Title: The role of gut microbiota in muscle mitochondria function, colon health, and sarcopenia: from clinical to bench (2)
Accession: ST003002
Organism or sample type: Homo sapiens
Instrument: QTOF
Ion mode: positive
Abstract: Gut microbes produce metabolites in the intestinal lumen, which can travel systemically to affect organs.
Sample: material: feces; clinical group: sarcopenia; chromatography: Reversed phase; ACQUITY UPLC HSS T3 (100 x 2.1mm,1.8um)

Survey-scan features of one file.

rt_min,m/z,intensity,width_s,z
3.05,95.085,5.8e2,21,-
3.05,569.276,5.0e2,5,-
3.05,295.162,3.0e2,4,-
3.05,346.197,8.3e2,4,-
3.05,402.233,6.4e2,3,-
3.05,407.221,3.5e2,2,-
3.05,239.089,3.1e2,25,-
3.06,229.097,9.6e2,4,-
3.06,407.188,5.9e2,2,-
3.07,171.966,2.7e2,3,-
3.08,409.183,1.5e3,3,-
3.08,158.096,1.5e3,3,-
3.08,247.165,1.3e3,4,-
3.08,346.222,9.2e2,3,-
3.08,191.107,4.6e2,12,-
3.08,98.962,3.4e2,3,-
3.09,267.121,1.0e3,24,-
3.09,127.006,8.3e2,4,-
3.09,327.173,3.2e2,3,-
3.10,120.081,8.4e2,3,-
3.10,195.101,6.2e2,15,-
3.10,235.095,3.1e2,9,-
3.10,295.079,5.8e2,2,-
3.10,203.154,2.8e2,2,-
3.11,239.138,9.6e2,3,-
3.11,171.101,5.0e2,17,-
3.11,180.102,4.2e2,2,-
3.11,184.097,2.7e2,3,-
3.12,93.070,4.9e2,35,-
3.12,71.050,4.5e2,13,-
3.12,159.993,4.4e2,132,-
3.12,107.049,4.2e2,15,-
3.13,229.069,7.3e2,3,-
3.13,360.191,6.9e2,4,-
3.13,253.143,5.2e2,21,-
3.13,287.140,4.7e2,2,-
3.13,149.096,3.7e2,17,-
3.13,85.029,3.6e2,9,-
3.13,83.050,3.2e2,7,-
3.13,153.054,2.9e2,4,-
3.13,115.957,2.4e2,5,-
3.14,207.101,1.2e3,19,-
3.14,265.105,1.0e3,20,-
3.14,330.238,5.7e2,12,-
3.14,309.131,5.4e2,25,-
3.14,238.108,4.5e2,2,-
3.14,311.146,4.0e2,25,-
3.14,94.041,3.9e2,110,-
3.14,84.081,2.9e2,3,-
3.15,198.059,9.0e2,2,-
3.15,123.081,4.4e2,28,-
3.15,215.175,1.1e3,3,-
3.15,237.156,4.2e2,2,-
3.15,271.115,3.1e2,20,-
3.15,126.021,3.0e2,5,-
3.16,183.098,1.1e3,13,-
3.16,313.155,9.7e2,3,-
3.16,307.165,9.0e2,4,-
3.16,169.123,4.9e2,20,-
3.16,157.974,3.7e2,18,-
3.16,379.172,3.3e2,2,-
3.16,272.937,2.7e2,6,-
3.17,185.110,1.3e3,2,-
3.17,377.145,7.9e2,2,-
3.17,211.133,6.6e2,24,-
3.17,384.154,4.8e2,3,-
3.17,86.061,2.9e2,2,-
3.18,302.150,1.1e3,4,-
3.18,608.346,3.9e2,5,-
3.18,226.116,3.5e2,6,-
3.18,71.953,2.8e2,8,-
3.18,174.964,2.8e2,14,-
3.19,227.127,1.0e3,23,-
3.19,252.123,8.7e2,3,-
3.19,472.274,6.9e2,3,-
3.19,477.230,6.6e2,2,-
3.19,613.302,6.1e2,6,-
3.19,274.105,3.7e2,2,-
3.19,155.070,3.7e2,6,-
3.19,77.039,3.3e2,9,-
3.19,199.095,3.3e2,4,-
3.19,266.175,3.0e2,2,-
3.20,342.170,1.2e3,4,1
3.20,374.228,7.4e2,4,-
3.20,90.056,5.6e2,2,-
3.20,196.095,4.3e2,3,-
3.20,280.173,3.4e2,3,-
3.20,72.081,3.1e2,3,-
3.20,225.111,1.2e3,21,-
3.20,352.175,1.0e3,3,-
3.20,374.157,8.7e2,3,-
3.20,215.126,5.9e2,13,-
3.20,239.127,4.2e2,7,-
3.20,334.166,3.5e2,2,-
3.20,289.939,2.9e2,7,-
3.21,167.106,1.4e3,21,-
3.21,243.114,8.7e2,3,-
3.21,302.207,6.2e2,2,-
3.21,327.140,4.2e2,8,-
3.21,107.086,4.1e2,21,-
3.21,87.044,3.9e2,38,-
3.22,241.098,1.6e3,6,-
3.22,340.259,5.8e2,5,-
3.22,249.111,5.3e2,21,-
3.22,362.240,3.6e2,5,-
3.23,307.116,4.6e2,11,-
3.23,223.130,3.2e2,3,-
3.24,415.254,9.5e2,2,-
3.24,213.121,8.7e2,4,-
3.24,223.095,7.9e2,20,-
3.24,446.260,6.9e2,2,-
3.24,451.215,3.8e2,2,-
3.24,85.065,3.7e2,19,-
3.24,139.075,3.2e2,4,-
3.24,281.100,3.0e2,8,-
3.24,70.065,2.8e2,4,-
3.25,453.209,1.2e3,2,-
3.25,369.168,3.4e2,4,-
3.25,209.117,1.1e3,22,-
3.25,165.091,1.0e3,12,-
3.25,279.121,7.2e2,3,-
3.25,193.122,3.6e2,5,-
3.25,316.223,3.4e2,4,-
3.25,259.939,2.9e2,6,-
3.25,199.096,2.6e2,3,-
3.26,359.228,1.1e3,4,-
3.26,113.060,7.0e2,14,-
3.26,251.127,5.9e2,19,-
3.26,283.113,4.5e2,14,-
3.26,346.232,3.9e2,6,-
3.26,281.136,3.9e2,6,-
3.26,151.112,2.3e2,3,-
3.27,309.180,8.0e2,3,-
3.27,258.206,5.6e2,2,-
3.27,137.096,5.0e2,22,-
3.27,401.250,3.6e2,2,-
3.27,107.049,3.2e2,2,-
3.27,325.130,3.1e2,3,-
3.28,245.096,8.0e2,2,-
3.28,283.153,4.3e2,6,-
3.28,343.166,4.2e2,2,-
3.29,282.191,7.8e2,2,-
3.29,657.328,3.4e2,4,-
3.30,338.967,4.3e2,15,-
3.30,130.159,3.5e2,9,-
3.30,131.930,3.1e2,2,-
3.32,273.136,3.4e2,3,-
3.34,516.300,9.6e2,3,-
3.34,521.256,9.1e2,3,-
3.35,120.081,9.2e2,4,-
3.36,301.153,4.3e2,5,-
3.37,393.151,1.4e3,3,-
3.37,347.124,5.2e2,2,-
3.38,376.222,3.3e2,3,-
3.39,497.235,9.8e2,2,-
3.39,459.279,4.5e2,2,-
3.39,178.150,3.7e2,2,-
3.40,305.160,6.9e2,4,-
3.40,183.100,4.5e2,3,-
3.40,342.238,3.1e2,5,-
3.40,179.154,4.7e2,4,-
3.40,281.094,4.4e2,4,-
3.40,267.159,4.0e2,4,-
3.41,321.095,6.3e2,3,-
3.41,360.212,4.5e2,2,-
3.42,514.323,6.7e2,3,-
3.42,205.170,3.3e2,5,-
3.43,184.144,6.3e2,4,-
3.43,344.254,5.7e2,15,-
3.43,251.175,4.7e2,2,-
3.43,115.075,4.1e2,4,-
3.43,213.043,3.9e2,3,-
3.43,701.353,3.6e2,4,-
3.43,213.118,3.2e2,2,-
3.43,141.090,2.6e2,4,-
3.44,183.095,6.9e2,2,-
3.44,461.236,4.7e2,25,-
3.45,577.232,1.0e3,2,-
3.45,232.154,1.1e3,3,-
3.45,254.136,9.1e2,3,-
3.45,214.144,6.9e2,2,-
3.45,71.953,3.0e2,12,-
3.46,565.282,1.2e3,3,-
3.46,249.134,4.2e2,3,-
3.46,319.128,2.6e2,4,-
3.47,124.076,5.4e2,2,-
3.48,269.137,5.4e2,30,-
3.48,209.079,4.0e2,2,-
3.48,323.109,4.0e2,2,-
3.49,439.255,4.9e2,26,-
3.49,495.295,3.3e2,4,-
3.49,213.116,3.2e2,3,-
3.49,157.975,2.6e2,2,-
3.49,144.081,5.4e2,6,-
3.49,338.967,3.2e2,3,-
3.49,311.145,3.0e2,6,-
3.49,69.994,2.8e2,8,-
3.49,211.095,2.5e2,4,-
3.50,265.105,7.4e2,17,-
3.50,360.212,6.8e2,5,-
